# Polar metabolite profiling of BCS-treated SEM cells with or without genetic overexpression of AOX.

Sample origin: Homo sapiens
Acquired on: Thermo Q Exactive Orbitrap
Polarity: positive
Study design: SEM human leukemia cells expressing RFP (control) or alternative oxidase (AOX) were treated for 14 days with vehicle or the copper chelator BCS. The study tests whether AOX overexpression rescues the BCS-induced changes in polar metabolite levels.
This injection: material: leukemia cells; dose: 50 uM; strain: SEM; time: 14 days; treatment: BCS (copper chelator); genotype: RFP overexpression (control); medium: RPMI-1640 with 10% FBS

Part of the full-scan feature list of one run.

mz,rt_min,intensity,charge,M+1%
227.102,8.31,1.9e5,-,-
207.061,8.31,1.9e5,-,-
160.024,8.31,1.8e5,-,-
240.071,8.31,1.8e5,-,-
645.012,8.31,1.8e5,-,-
219.061,8.31,1.8e5,-,-
514.054,8.31,1.7e5,-,-
189.050,8.31,1.5e5,-,-
178.070,8.31,1.5e5,-,-
118.013,8.31,1.4e5,-,-
245.112,8.31,1.4e5,-,-
132.029,8.31,1.3e5,-,-
605.059,8.31,1.3e5,-,-
232.081,8.31,1.3e5,-,-
356.959,8.31,1.3e5,-,-
250.091,8.31,1.2e5,-,-
228.071,8.31,1.2e5,-,-
100.039,8.31,1.2e5,-,-
119.033,8.31,1.2e5,-,-
289.030,8.31,1.2e5,-,-
554.051,8.31,1.1e5,-,-
158.081,8.31,1.1e5,-,-
155.045,8.31,1.0e5,-,-
261.060,8.31,1.0e5,-,-
184.073,8.31,1.0e5,-,-
229.956,8.31,9.8e4,-,-
138.055,8.31,9.8e4,-,-
168.068,8.31,9.7e4,-,-
351.027,8.31,9.3e4,-,-
84.044,8.31,8.9e4,-,-
115.061,8.31,8.8e4,-,-
150.076,8.31,8.2e4,-,-
656.064,8.31,7.9e4,-,-
126.018,8.31,7.8e4,-,-
530.049,8.31,7.8e4,-,-
270.117,8.31,7.7e4,-,-
397.042,8.31,7.7e4,-,-
131.045,8.31,7.6e4,-,-
283.078,8.31,7.6e4,-,-
175.023,8.31,7.6e4,-,-
